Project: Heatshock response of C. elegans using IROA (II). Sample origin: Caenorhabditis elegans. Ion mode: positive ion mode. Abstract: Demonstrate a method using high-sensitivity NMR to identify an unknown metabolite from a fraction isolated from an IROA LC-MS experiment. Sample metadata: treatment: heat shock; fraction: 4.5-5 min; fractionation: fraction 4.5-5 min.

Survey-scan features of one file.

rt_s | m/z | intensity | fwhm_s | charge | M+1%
268 | 305.120 | 6.5e6 | 3 | - | -
269 | 275.110 | 1.0e7 | 3 | 1 | 10
272 | 413.141 | 7.6e6 | 3 | - | -
272 | 414.145 | 6.9e6 | 3 | 1 | 44
272 | 113.060 | 6.5e6 | 3 | - | -
273 | 249.046 | 1.5e7 | 3 | - | -
273 | 248.043 | 9.4e6 | 3 | - | -
273 | 98.984 | 9.2e6 | 4 | - | -
273 | 243.026 | 1.7e7 | 4 | - | -
274 | 183.102 | 1.7e7 | 3 | 1 | 8
275 | 144.075 | 1.1e7 | 4 | - | -
275 | 154.098 | 1.0e7 | 3 | - | -
275 | 117.055 | 1.0e7 | 3 | - | -
275 | 392.114 | 9.6e6 | 5 | - | -
275 | 122.071 | 9.1e6 | 3 | - | -
275 | 153.094 | 5.9e6 | 3 | - | -
275 | 135.102 | 2.8e7 | 3 | 1 | 7
275 | 145.079 | 2.6e7 | 5 | - | -
275 | 138.055 | 2.3e7 | 5 | - | -
275 | 127.068 | 1.7e7 | 7 | - | -
275 | 120.044 | 1.7e7 | 5 | - | -
275 | 380.074 | 1.3e7 | 5 | - | -
275 | 393.118 | 9.0e6 | 5 | - | -
275 | 139.058 | 8.8e6 | 4 | 1 | 18
275 | 381.078 | 8.2e6 | 6 | 1 | 33
275 | 126.065 | 6.8e6 | 7 | - | -
275 | 121.048 | 6.1e6 | 7 | - | -
276 | 152.138 | 3.4e7 | 3 | 1 | 1
276 | 146.118 | 2.9e7 | 2 | - | -
276 | 151.134 | 1.2e7 | 2 | - | -
276 | 147.121 | 8.5e6 | 3 | 1 | 18
276 | 195.036 | 1.3e7 | 3 | 1 | 6
277 | 197.101 | 4.7e7 | 3 | - | -
277 | 196.098 | 1.5e7 | 3 | - | -
277 | 212.121 | 1.2e7 | 3 | - | -
277 | 597.208 | 8.0e6 | 3 | 1 | 45
277 | 585.168 | 7.5e6 | 3 | - | -
277 | 419.221 | 7.2e6 | 3 | - | -
277 | 83.060 | 7.0e6 | 7 | - | -
277 | 594.198 | 6.0e6 | 3 | - | -
278 | 205.097 | 7.6e8 | 3 | - | -
278 | 216.134 | 6.5e8 | 3 | 1 | 0
278 | 206.101 | 4.3e8 | 3 | - | -
278 | 215.131 | 4.1e8 | 3 | - | -
278 | 188.071 | 3.0e8 | 3 | - | -
278 | 199.108 | 2.2e8 | 3 | 1 | 0
278 | 189.074 | 1.8e8 | 3 | - | -
278 | 198.104 | 1.4e8 | 3 | - | -
278 | 214.127 | 1.4e8 | 3 | - | -
278 | 207.104 | 1.3e8 | 3 | - | -
278 | 190.077 | 4.8e7 | 3 | - | -
278 | 213.124 | 4.1e7 | 3 | - | -
278 | 208.107 | 3.9e7 | 3 | 1 | 26
278 | 420.224 | 1.4e7 | 3 | - | -
278 | 595.201 | 1.0e7 | 3 | - | -
278 | 596.205 | 9.5e6 | 3 | - | -
278 | 159.092 | 8.4e6 | 3 | - | -
278 | 146.060 | 7.6e6 | 3 | - | -
278 | 421.227 | 7.2e6 | 3 | 1 | 32
278 | 409.187 | 7.0e6 | 3 | - | -
278 | 410.191 | 7.0e6 | 3 | - | -
278 | 211.117 | 6.9e6 | 3 | - | -
278 | 584.164 | 6.5e6 | 3 | - | -
278 | 169.125 | 6.1e6 | 3 | - | -
278 | 430.258 | 6.1e6 | 3 | - | -
278 | 519.214 | 6.3e6 | 3 | - | -
278 | 169.063 | 1.5e7 | 3 | - | -
278 | 500.151 | 1.4e7 | 3 | 1 | 49
278 | 514.209 | 1.3e7 | 3 | - | -
278 | 250.579 | 1.3e7 | 3 | 2 | 48
278 | 499.148 | 1.2e7 | 3 | - | -
278 | 250.077 | 1.2e7 | 3 | - | -
278 | 310.118 | 1.1e7 | 3 | 1 | 16
278 | 300.084 | 1.1e7 | 3 | 1 | 31
278 | 515.213 | 8.2e6 | 3 | 1 | 26
278 | 513.205 | 7.9e6 | 3 | - | -
278 | 504.175 | 7.4e6 | 3 | - | -
278 | 260.111 | 5.9e6 | 3 | - | -
279 | 163.042 | 2.1e7 | 3 | - | -
279 | 153.102 | 2.1e7 | 3 | 1 | 10
279 | 164.046 | 1.1e7 | 3 | - | -
279 | 168.059 | 9.3e6 | 3 | - | -
279 | 309.114 | 8.5e6 | 3 | - | -
279 | 246.154 | 6.0e6 | 3 | - | -
279 | 237.123 | 6.1e6 | 3 | - | -
280 | 300.202 | 6.5e7 | 3 | 1 | 13
280 | 305.157 | 3.1e7 | 3 | 1 | 12
280 | 283.175 | 2.3e7 | 3 | 1 | 14
280 | 328.233 | 8.4e6 | 3 | 1 | 16
282 | 282.097 | 1.5e7 | 3 | - | -
282 | 283.101 | 9.9e6 | 3 | 1 | 32
282 | 294.137 | 7.4e6 | 3 | - | -
282 | 295.141 | 6.7e6 | 3 | - | -
283 | 102.034 | 1.1e7 | 5 | 1 | 9
284 | 167.013 | 1.5e7 | 7 | - | -
287 | 282.097 | 2.7e7 | 3 | - | -
287 | 283.101 | 1.9e7 | 3 | 1 | 31
287 | 294.137 | 1.4e7 | 3 | - | -
287 | 295.141 | 1.3e7 | 3 | 1 | 1
287 | 293.134 | 8.2e6 | 3 | - | -
288 | 102.034 | 1.2e7 | 2 | - | -
290 | 114.091 | 1.8e8 | 3 | 1 | 7
290 | 102.034 | 1.2e7 | 4 | - | -
290 | 255.191 | 1.2e7 | 3 | - | -
291 | 244.154 | 1.8e7 | 3 | - | -
291 | 256.195 | 1.5e7 | 3 | - | -
291 | 245.158 | 1.1e7 | 3 | 1 | 29
292 | 120.045 | 1.6e7 | 4 | - | -
292 | 145.079 | 1.2e7 | 4 | - | -
292 | 138.055 | 1.2e7 | 3 | - | -
293 | 344.228 | 9.0e6 | 3 | 1 | 15
295 | 121.084 | 2.2e7 | 1 | - | -
295 | 102.034 | 1.6e7 | 3 | - | -
296 | 192.151 | 1.7e8 | 3 | - | -
296 | 183.121 | 1.5e8 | 3 | - | -
296 | 191.147 | 8.6e7 | 3 | - | -
296 | 184.124 | 6.8e7 | 3 | - | -
296 | 190.144 | 2.0e7 | 3 | - | -
296 | 185.127 | 1.7e7 | 3 | 1 | 22
296 | 102.034 | 1.6e7 | 2 | - | -
296 | 128.108 | 1.6e8 | 3 | 1 | 0
296 | 127.104 | 7.5e7 | 3 | - | -
296 | 126.101 | 1.7e7 | 3 | - | -
296 | 172.106 | 6.8e6 | 3 | - | -
296 | 189.132 | 1.0e9 | 3 | 1 | 1
296 | 180.102 | 7.3e8 | 4 | - | -
296 | 188.129 | 5.0e8 | 3 | - | -
296 | 187.126 | 1.2e8 | 3 | - | -
296 | 182.109 | 8.5e7 | 4 | - | -
296 | 121.084 | 5.6e7 | 4 | 1 | 1
296 | 186.122 | 2.3e7 | 3 | - | -
296 | 183.112 | 2.1e7 | 4 | - | -
296 | 185.119 | 8.0e6 | 3 | - | -
297 | 181.105 | 3.5e8 | 4 | - | -
297 | 184.116 | 9.3e6 | 3 | - | -
297 | 121.065 | 7.7e6 | 4 | - | -
297 | 198.198 | 7.9e6 | 3 | - | -
297 | 197.195 | 6.0e6 | 3 | - | -
298 | 125.986 | 1.2e7 | 30 | - | -
298 | 83.060 | 7.5e6 | 71 | - | -
298 | 102.034 | 1.5e7 | 10 | - | -
298 | 182.985 | 8.1e6 | 163 | - | -
300 | 114.091 | 7.4e6 | 90 | - | -
304 | 130.159 | 1.2e8 | 3 | 1 | 0
304 | 131.162 | 1.0e7 | 3 | 1 | 4
304 | 246.170 | 4.5e7 | 3 | 1 | 12
304 | 183.102 | 3.8e7 | 3 | 1 | 10
304 | 218.139 | 1.9e7 | 3 | 1 | 9
304 | 223.094 | 1.1e7 | 3 | 1 | 8
304 | 251.201 | 8.1e6 | 3 | 1 | 13
304 | 74.096 | 7.9e6 | 10 | - | -
305 | 388.254 | 1.3e7 | 3 | 1 | 17
309 | 74.096 | 8.0e6 | 2 | - | -
310 | 102.034 | 1.3e7 | 6 | - | -
311 | 74.096 | 8.0e6 | 7 | 1 | 6
311 | 149.117 | 3.4e7 | 4 | 1 | 0
311 | 171.099 | 7.9e6 | 4 | 1 | 8
314 | 210.998 | 7.3e6 | 3 | 1 | 9
315 | 432.280 | 9.7e6 | 3 | 1 | 19
316 | 250.180 | 2.2e7 | 3 | 1 | 28
316 | 222.072 | 5.8e6 | 3 | 1 | 18
317 | 215.049 | 1.2e7 | 3 | - | -
317 | 149.117 | 1.4e7 | 3 | 1 | 8
317 | 171.099 | 6.2e6 | 3 | 1 | 7
318 | 102.034 | 1.2e7 | 2 | - | -
319 | 102.034 | 1.2e7 | 1 | - | -
320 | 74.096 | 8.0e6 | 2 | - | -
320 | 102.034 | 1.2e7 | 2 | - | -
324 | 125.986 | 1.0e7 | 5 | - | -
324 | 74.097 | 7.7e6 | 2 | - | -
325 | 476.307 | 6.5e6 | 3 | 1 | 23
325 | 74.096 | 8.0e6 | 2 | - | -
328 | 74.096 | 8.1e6 | 6 | - | -
329 | 102.034 | 1.2e7 | 8 | - | -
329 | 125.986 | 1.0e7 | 2 | - | -
332 | 125.986 | 9.8e6 | 3 | - | -
332 | 88.076 | 5.8e6 | 2 | - | -
333 | 88.076 | 6.0e6 | 2 | - | -
335 | 125.986 | 9.9e6 | 2 | - | -
335 | 74.096 | 8.2e6 | 9 | - | -
337 | 125.986 | 1.0e7 | 8 | - | -
342 | 88.076 | 6.4e6 | 3 | - | -
343 | 102.034 | 1.3e7 | 2 | - | -
343 | 122.547 | 8.4e6 | 185 | - | -
345 | 102.034 | 1.3e7 | 3 | - | -
345 | 125.986 | 9.3e6 | 2 | - | -
345 | 74.096 | 8.2e6 | 6 | - | -
348 | 102.034 | 1.1e7 | 1 | - | -
348 | 88.076 | 6.3e6 | 5 | - | -
349 | 74.096 | 7.8e6 | 2 | - | -
350 | 88.076 | 6.4e6 | 4 | - | -
351 | 102.034 | 1.2e7 | 3 | - | -
351 | 125.986 | 9.6e6 | 7 | - | -
351 | 74.096 | 7.9e6 | 5 | - | -
352 | 102.034 | 1.1e7 | 2 | - | -
355 | 125.986 | 8.9e6 | 3 | - | -
358 | 88.076 | 6.6e6 | 4 | - | -
359 | 102.034 | 1.1e7 | 3 | - | -
359 | 74.096 | 7.6e6 | 5 | - | -
361 | 88.076 | 6.4e6 | 6 | - | -
363 | 127.068 | 4.8e7 | 3 | - | -
363 | 145.078 | 4.1e7 | 3 | - | -
363 | 126.065 | 2.0e7 | 3 | - | -
363 | 144.075 | 1.6e7 | 3 | - | -
363 | 139.058 | 1.5e7 | 3 | 1 | 18
363 | 102.034 | 1.2e7 | 5 | - | -
363 | 120.044 | 5.4e7 | 3 | - | -
363 | 138.055 | 3.9e7 | 3 | - | -
363 | 121.048 | 2.0e7 | 3 | - | -
363 | 125.986 | 9.5e6 | 10 | - | -
367 | 102.034 | 1.1e7 | 3 | - | -
367 | 74.096 | 7.4e6 | 4 | - | -
368 | 88.076 | 6.9e6 | 12 | - | -
373 | 102.034 | 1.1e7 | 7 | - | -
373 | 83.060 | 6.8e6 | 11 | - | -
373 | 177.112 | 4.3e7 | 3 | 1 | 9
373 | 87.044 | 1.7e7 | 2 | 1 | 4
373 | 194.139 | 1.1e7 | 3 | 1 | 8
373 | 199.094 | 6.9e6 | 3 | 1 | 8
374 | 167.013 | 3.3e7 | 269 | - | -
374 | 193.974 | 5.8e6 | 242 | 1 | 4
374 | 125.986 | 9.5e6 | 11 | - | -
374 | 252.217 | 1.2e7 | 6 | - | -
374 | 74.096 | 7.7e6 | 10 | - | -
375 | 224.186 | 9.0e6 | 6 | 1 | 12
376 | 207.159 | 4.0e7 | 6 | - | -
376 | 229.141 | 7.7e6 | 11 | 1 | 11
376 | 102.034 | 1.1e7 | 2 | - | -
377 | 74.097 | 7.3e6 | 3 | - | -
379 | 102.034 | 1.1e7 | 2 | - | -
379 | 125.986 | 8.5e6 | 3 | - | -
379 | 88.076 | 7.3e6 | 16 | - | -
382 | 321.131 | 5.9e6 | 3 | 1 | 18
382 | 125.986 | 8.4e6 | 4 | - | -
385 | 125.986 | 8.1e6 | 2 | - | -
387 | 74.096 | 7.6e6 | 7 | - | -
389 | 74.097 | 7.3e6 | 2 | - | -
391 | 102.034 | 9.7e6 | 3 | - | -
392 | 74.097 | 7.4e6 | 2 | - | -
392 | 102.034 | 9.7e6 | 3 | - | -
393 | 125.986 | 8.4e6 | 5 | - | -
395 | 163.133 | 2.3e7 | 3 | 1 | 8
400 | 125.986 | 7.9e6 | 3 | - | -
400 | 88.076 | 7.3e6 | 2 | - | -
402 | 125.986 | 7.8e6 | 2 | - | -
402 | 88.076 | 6.9e6 | 2 | - | -
402 | 74.096 | 7.4e6 | 2 | - | -
403 | 74.096 | 7.4e6 | 14 | - | -
405 | 125.986 | 7.8e6 | 3 | - | -
405 | 88.076 | 7.3e6 | 2 | - | -
405 | 102.034 | 8.7e6 | 2 | - | -
407 | 125.986 | 7.7e6 | 3 | - | -
407 | 102.034 | 8.7e6 | 2 | - | -
409 | 125.986 | 7.5e6 | 1 | - | -
411 | 125.986 | 7.7e6 | 2 | - | -
415 | 125.986 | 7.5e6 | 6 | - | -
416 | 88.076 | 7.4e6 | 1 | - | -
416 | 74.096 | 7.1e6 | 2 | - | -
417 | 183.078 | 9.8e6 | 3 | 1 | 7
419 | 102.034 | 8.4e6 | 3 | - | -
422 | 125.986 | 7.4e6 | 6 | - | -
423 | 74.096 | 7.2e6 | 3 | - | -
425 | 74.096 | 7.1e6 | 3 | - | -
426 | 102.034 | 1.0e7 | 9 | - | -
426 | 171.149 | 9.5e6 | 4 | 1 | 9
426 | 88.076 | 7.6e6 | 1 | - | -
427 | 88.076 | 7.7e6 | 8 | - | -
427 | 74.096 | 7.1e6 | 11 | - | -
427 | 125.986 | 7.3e6 | 5 | - | -
427 | 208.039 | 5.9e6 | 269 | - | -
428 | 88.076 | 7.4e6 | 2 | - | -
429 | 125.986 | 7.1e6 | 8 | - | -
430 | 88.076 | 7.4e6 | 2 | - | -
432 | 88.076 | 7.7e6 | 5 | - | -
434 | 102.034 | 7.6e6 | 4 | - | -
434 | 74.097 | 6.8e6 | 1 | - | -
436 | 88.076 | 7.6e6 | 3 | - | -
437 | 125.986 | 7.0e6 | 1 | - | -
437 | 74.096 | 6.9e6 | 6 | - | -
438 | 88.076 | 7.4e6 | 2 | - | -
442 | 125.986 | 6.7e6 | 4 | - | -
442 | 74.096 | 6.6e6 | 1 | - | -
443 | 102.034 | 7.5e6 | 10 | - | -
444 | 74.096 | 6.7e6 | 6 | - | -
445 | 125.986 | 6.5e6 | 3 | - | -
447 | 118.086 | 1.0e7 | 290 | - | -
447 | 125.986 | 6.6e6 | 3 | - | -
448 | 88.076 | 7.9e6 | 6 | - | -
455 | 74.096 | 7.7e6 | 11 | - | -
457 | 102.034 | 7.1e6 | 6 | - | -
458 | 125.986 | 6.3e6 | 6 | - | -
459 | 88.076 | 7.5e6 | 1 | - | -
460 | 88.076 | 7.9e6 | 2 | - | -
460 | 74.096 | 7.9e6 | 3 | - | -
461 | 74.097 | 7.7e6 | 2 | - | -
465 | 102.034 | 6.7e6 | 3 | - | -
465 | 125.986 | 6.0e6 | 2 | - | -
466 | 74.096 | 7.8e6 | 8 | - | -
466 | 88.076 | 7.7e6 | 2 | - | -
467 | 125.986 | 5.9e6 | 2 | - | -
468 | 88.076 | 8.0e6 | 3 | - | -
472 | 125.986 | 5.9e6 | 6 | - | -
472 | 102.034 | 7.1e6 | 4 | - | -
474 | 102.034 | 6.3e6 | 6 | - | -
475 | 88.076 | 7.9e6 | 1 | - | -
480 | 74.096 | 7.7e6 | 2 | - | -
480 | 88.076 | 8.0e6 | 9 | - | -
481 | 74.096 | 7.9e6 | 9 | - | -
481 | 102.034 | 5.9e6 | 2 | - | -
486 | 102.034 | 5.8e6 | 2 | - | -
488 | 88.076 | 8.0e6 | 7 | - | -
489 | 74.096 | 7.2e6 | 9 | - | -
490 | 88.076 | 8.1e6 | 5 | - | -
496 | 264.232 | 1.6e7 | 4 | 1 | 19
497 | 88.076 | 8.3e6 | 2 | - | -
499 | 88.076 | 8.3e6 | 2 | - | -
501 | 74.096 | 6.7e6 | 2 | - | -
502 | 88.076 | 8.2e6 | 4 | - | -
506 | 74.096 | 7.1e6 | 3 | - | -
511 | 88.076 | 8.2e6 | 8 | - | -
511 | 74.096 | 7.4e6 | 5 | - | -
513 | 88.076 | 8.0e6 | 10 | - | -
514 | 74.096 | 7.5e6 | 7 | - | -
518 | 88.076 | 7.8e6 | 1 | - | -
519 | 74.096 | 7.5e6 | 3 | - | -
520 | 199.181 | 1.1e7 | 3 | 1 | 11
525 | 88.076 | 7.9e6 | 1 | - | -
526 | 88.076 | 7.9e6 | 4 | - | -
527 | 74.096 | 7.4e6 | 7 | - | -
528 | 292.263 | 3.3e7 | 4 | 1 | 20
528 | 83.060 | 5.8e6 | 3 | - | -
530 | 88.076 | 8.0e6 | 3 | - | -
531 | 74.096 | 7.5e6 | 12 | - | -
536 | 192.138 | 3.4e7 | 3 | 1 | 13
537 | 88.076 | 7.6e6 | 5 | - | -
539 | 88.076 | 7.6e6 | 4 | - | -
544 | 88.076 | 7.5e6 | 8 | - | -
544 | 74.096 | 7.1e6 | 7 | - | -
550 | 88.076 | 7.5e6 | 4 | - | -
553 | 74.096 | 6.7e6 | 6 | - | -
555 | 88.076 | 7.4e6 | 3 | - | -
558 | 88.076 | 7.3e6 | 3 | - | -
559 | 74.096 | 6.8e6 | 6 | - | -
561 | 88.076 | 7.4e6 | 2 | - | -
562 | 74.096 | 6.6e6 | 3 | - | -
564 | 88.076 | 7.3e6 | 1 | - | -
564 | 74.096 | 6.3e6 | 3 | - | -
565 | 186.185 | 1.3e7 | 5 | 1 | 12
565 | 88.076 | 7.2e6 | 3 | - | -
568 | 88.076 | 7.1e6 | 4 | - | -
568 | 74.096 | 6.5e6 | 4 | - | -
570 | 88.076 | 7.1e6 | 2 | - | -
572 | 88.076 | 7.0e6 | 3 | - | -
575 | 88.076 | 6.9e6 | 4 | - | -
576 | 74.096 | 6.8e6 | 15 | - | -
579 | 88.076 | 7.0e6 | 5 | - | -
581 | 288.290 | 9.7e6 | 5 | 1 | 19
583 | 88.076 | 7.0e6 | 5 | - | -
585 | 88.076 | 6.4e6 | 2 | - | -
590 | 88.076 | 6.9e6 | 8 | - | -
593 | 118.086 | 7.7e6 | 98 | - | -
593 | 74.096 | 5.8e6 | 9 | - | -
598 | 88.076 | 6.9e6 | 3 | - | -
600 | 88.076 | 6.6e6 | 2 | - | -
605 | 88.076 | 6.7e6 | 3 | - | -
606 | 88.076 | 6.5e6 | 3 | - | -
612 | 88.076 | 6.6e6 | 5 | - | -
618 | 88.076 | 6.4e6 | 5 | - | -
623 | 432.238 | 1.2e7 | 3 | 1 | 26
623 | 460.269 | 1.2e7 | 3 | 1 | 28
623 | 415.211 | 1.1e7 | 3 | 1 | 25
623 | 437.193 | 7.8e6 | 3 | 1 | 27
623 | 83.060 | 6.8e6 | 2 | - | -
626 | 88.076 | 6.2e6 | 3 | - | -
632 | 88.076 | 6.4e6 | 6 | - | -
640 | 83.060 | 6.5e6 | 3 | - | -
641 | 88.076 | 6.7e6 | 5 | - | -
641 | 83.060 | 7.5e6 | 1 | - | -
643 | 200.201 | 2.7e8 | 6 | 1 | 13
643 | 83.060 | 8.5e6 | 2 | - | -
644 | 83.060 | 8.1e6 | 2 | - | -
644 | 88.076 | 6.8e6 | 5 | - | -
645 | 83.060 | 8.1e6 | 9 | - | -
647 | 88.076 | 6.4e6 | 3 | - | -
656 | 88.076 | 6.0e6 | 5 | - | -
659 | 83.060 | 5.8e6 | 2 | - | -
664 | 83.060 | 8.9e6 | 6 | - | -
665 | 83.060 | 8.6e6 | 2 | - | -
665 | 354.285 | 1.5e8 | 3 | 1 | 19
673 | 310.259 | 9.4e6 | 3 | 1 | 16
675 | 83.060 | 6.1e6 | 6 | - | -
681 | 83.060 | 6.1e6 | 2 | - | -
684 | 214.217 | 1.0e7 | 5 | 1 | 14
685 | 83.060 | 6.5e6 | 6 | - | -
692 | 440.358 | 6.2e6 | 9 | 1 | 24
694 | 83.060 | 8.6e6 | 6 | - | -
694 | 396.332 | 7.8e6 | 10 | 1 | 22
695 | 480.309 | 8.7e6 | 5 | - | -
695 | 481.312 | 8.4e6 | 5 | - | -
695 | 83.060 | 8.0e6 | 5 | - | -
